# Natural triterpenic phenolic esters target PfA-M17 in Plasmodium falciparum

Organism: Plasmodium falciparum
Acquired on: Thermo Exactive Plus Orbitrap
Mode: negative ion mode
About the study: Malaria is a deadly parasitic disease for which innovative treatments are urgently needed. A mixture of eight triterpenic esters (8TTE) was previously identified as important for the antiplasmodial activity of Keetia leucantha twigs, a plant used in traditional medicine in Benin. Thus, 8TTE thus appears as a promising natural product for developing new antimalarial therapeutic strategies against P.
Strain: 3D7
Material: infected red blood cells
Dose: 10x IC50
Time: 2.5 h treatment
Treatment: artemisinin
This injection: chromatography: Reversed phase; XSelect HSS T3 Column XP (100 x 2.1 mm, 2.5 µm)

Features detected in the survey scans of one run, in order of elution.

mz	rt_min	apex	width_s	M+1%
711.597	21.46	4.8e5	4	46
497.394	21.46	4.4e5	6	24
459.342	21.46	4.3e5	6	33
416.303	21.46	4.0e5	4	-
374.290	21.46	3.7e5	5	-
471.378	21.47	2.7e6	9	27
481.363	21.47	9.3e5	12	27
642.540	21.47	5.0e5	4	36
349.248	21.47	4.1e5	6	-
356.294	21.47	3.7e5	6	-
286.237	21.48	1.2e6	6	20
346.259	21.50	5.6e5	7	-
423.358	21.51	6.8e5	6	25
481.399	21.51	2.2e6	7	32
397.342	21.51	6.8e5	8	27
851.753	21.51	5.1e5	4	48
386.290	21.52	6.5e5	10	21
839.753	21.52	5.4e5	5	52
459.334	21.52	4.8e5	5	23
295.238	21.52	3.9e5	4	-
855.784	21.53	3.6e6	4	56
488.410	21.53	3.4e6	6	-
533.412	21.53	1.9e6	6	25
532.416	21.53	9.2e5	6	-
503.422	21.53	5.8e5	5	30
509.392	21.53	4.4e5	6	-
654.539	21.53	3.8e5	6	31
806.732	21.54	6.5e5	5	56
441.404	21.54	4.2e5	5	29
378.336	21.55	1.0e6	7	28
370.258	21.55	4.6e5	6	33
460.353	21.55	4.0e5	7	-
414.313	21.55	4.0e5	6	-
373.269	21.57	1.0e6	6	20
272.222	21.58	1.2e6	5	16
338.269	21.58	9.6e5	6	22
337.285	21.59	1.9e6	6	25
526.457	21.59	1.8e6	13	-
379.295	21.59	6.4e5	9	26
266.211	21.59	6.3e5	7	16
384.253	21.61	8.4e5	5	26
459.306	21.63	4.6e5	6	-
475.391	21.64	3.6e6	5	27
519.397	21.64	9.5e5	6	27
474.394	21.64	9.2e5	5	-
435.321	21.64	7.1e5	6	25
518.401	21.64	4.9e5	5	-
827.754	21.64	4.4e5	4	54
444.335	21.64	3.8e5	7	-
428.311	21.65	3.6e6	5	23
468.379	21.65	1.3e6	7	30
417.332	21.65	1.2e6	6	24
423.358	21.65	8.9e5	6	31
459.335	21.65	7.0e5	5	24
408.359	21.65	4.5e5	7	26
462.369	21.65	4.4e5	5	34
357.311	21.66	3.1e6	6	21
324.253	21.67	2.0e6	5	21
455.420	21.67	1.5e6	5	29
442.364	21.67	6.2e5	6	27
469.436	21.68	4.1e5	9	32
427.316	21.69	5.3e5	13	24
385.342	21.71	2.0e6	5	22
334.238	21.71	1.6e6	5	22
528.473	21.73	7.8e5	7	33
365.280	21.73	4.1e5	7	22
359.290	21.74	2.8e6	17	21
397.342	21.74	9.7e5	6	24
382.295	21.74	7.5e5	7	27
433.319	21.74	3.8e5	7	-
299.269	21.75	1.6e6	15	18
385.306	21.75	1.1e6	6	25
426.333	21.75	5.1e5	6	23
343.295	21.75	4.9e5	6	21
422.338	21.75	4.0e5	7	24
537.389	21.76	4.5e5	7	31
521.394	21.77	1.5e6	5	31
484.374	21.77	9.4e5	7	27
269.248	21.79	4.1e5	9	-
469.399	21.80	1.1e6	5	27
354.264	21.81	8.0e5	6	22
386.290	21.81	4.8e5	7	23
406.343	21.82	1.1e6	9	24
457.400	21.82	1.0e6	9	27
397.378	21.82	4.6e5	8	26
432.383	21.83	1.5e6	10	31
434.289	21.83	4.7e5	8	26
543.294	21.84	4.8e5	5	32
481.399	21.85	2.7e6	6	29
485.358	21.85	2.2e6	6	27
455.347	21.85	1.1e6	7	25
395.363	21.86	5.1e5	7	29
464.361	21.87	4.1e5	7	48
415.353	21.88	3.6e6	7	26
483.379	21.88	1.5e6	7	29
317.211	21.88	8.4e5	11	23
498.353	21.88	7.5e5	6	27
380.279	21.88	4.7e5	6	24
484.410	21.88	4.4e5	7	26
853.733	21.88	3.9e5	5	52
